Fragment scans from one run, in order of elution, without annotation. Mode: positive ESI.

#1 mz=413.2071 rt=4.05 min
m/e|rel_int %
411.289|39
411.246|100
411.202|41
395.216|37
394.228|39
362.254|46
359.218|37
349.217|56
346.185|40
343.221|45
294.711|48
247.166|44
239.171|35
221.113|43
205.125|40
204.127|49
181.086|34
155.112|52
153.093|54
135.046|40
125.030|45
103.078|37

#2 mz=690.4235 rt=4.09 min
m/e|rel_int %
690.423|100
688.180|39
683.603|42
655.388|39
631.420|40
600.112|49
545.182|42
514.170|44
497.294|43
497.188|42
483.100|47
433.768|47
359.207|43
273.117|39
259.147|40
238.146|40
215.129|65
197.040|39
177.111|56
155.105|43
124.078|44
90.063|39

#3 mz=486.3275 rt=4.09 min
m/e|rel_int %
486.328|100
454.247|24
443.260|21
443.138|23
412.340|22
367.224|23
339.702|28
314.873|26
279.185|21
266.073|30
261.090|23
248.079|26
215.071|26
203.103|22
201.113|23
177.117|36
177.082|27
175.099|28
166.084|26
139.082|28
117.089|22
103.076|50

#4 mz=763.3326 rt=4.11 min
m/e|rel_int %
763.328|100
671.211|25
645.125|21
557.937|21
477.253|25
410.803|21
402.166|24
396.220|25
384.126|22
383.285|27
347.177|24
347.125|23
343.166|21
303.172|23
274.176|33
261.155|30
227.119|21
217.105|32
215.130|21
212.200|24
199.153|23
147.088|24

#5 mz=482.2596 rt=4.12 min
m/e|rel_int %
463.325|38
424.728|42
419.663|33
415.235|33
404.194|39
349.180|32
340.179|35
261.138|33
252.103|32
229.139|34
217.101|100
199.094|36
191.108|32
187.094|35
179.101|32
173.081|36
155.069|44
142.970|39
133.085|37
130.055|31
99.045|44
82.873|34

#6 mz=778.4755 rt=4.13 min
m/e|rel_int %
778.470|100
763.204|28
628.870|22
577.112|24
467.051|22
456.091|22
439.276|23
439.246|25
373.226|21
338.110|25
303.183|27
283.028|31
260.156|27
241.146|23
215.126|58
195.153|27
191.073|26
181.046|23
177.109|63
170.053|21
165.066|32
140.070|24

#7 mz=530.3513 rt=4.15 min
m/e|rel_int %
530.344|100
511.304|20
504.287|17
496.350|16
427.259|20
401.724|20
401.210|17
295.675|21
274.159|20
229.140|17
227.161|17
211.130|15
199.119|16
185.086|16
178.108|17
170.087|15
167.064|17
155.067|16
143.105|16
140.071|20
116.061|21
103.077|36

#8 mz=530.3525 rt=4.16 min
m/e|rel_int %
515.266|49
512.315|57
477.306|48
471.227|48
372.193|54
362.182|59
348.709|75
321.166|55
311.229|48
229.145|100
199.097|51
195.105|48
189.097|55
180.106|50
178.113|49
173.079|83
169.121|62
155.072|57
137.101|61
111.043|57
103.078|56
86.098|60

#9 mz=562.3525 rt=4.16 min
m/e|rel_int %
554.819|48
509.228|38
466.273|41
465.141|40
441.311|48
351.882|43
318.216|44
270.848|44
256.157|38
247.185|45
243.141|44
222.145|40
177.112|98
165.071|47
155.100|100
146.091|66
133.087|68
124.083|37
102.069|42
89.057|57
85.022|39
80.054|38

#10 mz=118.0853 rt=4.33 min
m/e|rel_int %
118.088|100
118.035|37

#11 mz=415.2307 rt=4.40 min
m/e|rel_int %
415.233|100
381.233|19
361.241|21
305.171|25
288.840|19
283.012|25
251.173|31
249.155|19
238.139|19
227.122|22
223.127|23
189.111|25
175.035|27
171.102|20
161.063|23
159.124|18
139.817|24
137.094|21
125.096|44
124.074|26
107.085|25
97.101|28

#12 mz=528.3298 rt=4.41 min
m/e|rel_int %
399.019|31
328.965|25
301.842|24
287.184|27
265.179|24
245.070|39
243.154|24
241.820|24
221.138|64
186.115|26
177.112|33
161.121|28
146.094|51
144.108|25
144.077|26
143.101|63
133.085|100
124.078|67
102.068|34
89.058|40
87.046|25
80.054|29

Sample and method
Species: Homo sapiens
Acquired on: maXis
Treatment: no beauty products
Method: C18 positive ESI, maXis Q-TOF
Material: skin swab, Face
Time: week 1.5
Clinical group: healthy
Study: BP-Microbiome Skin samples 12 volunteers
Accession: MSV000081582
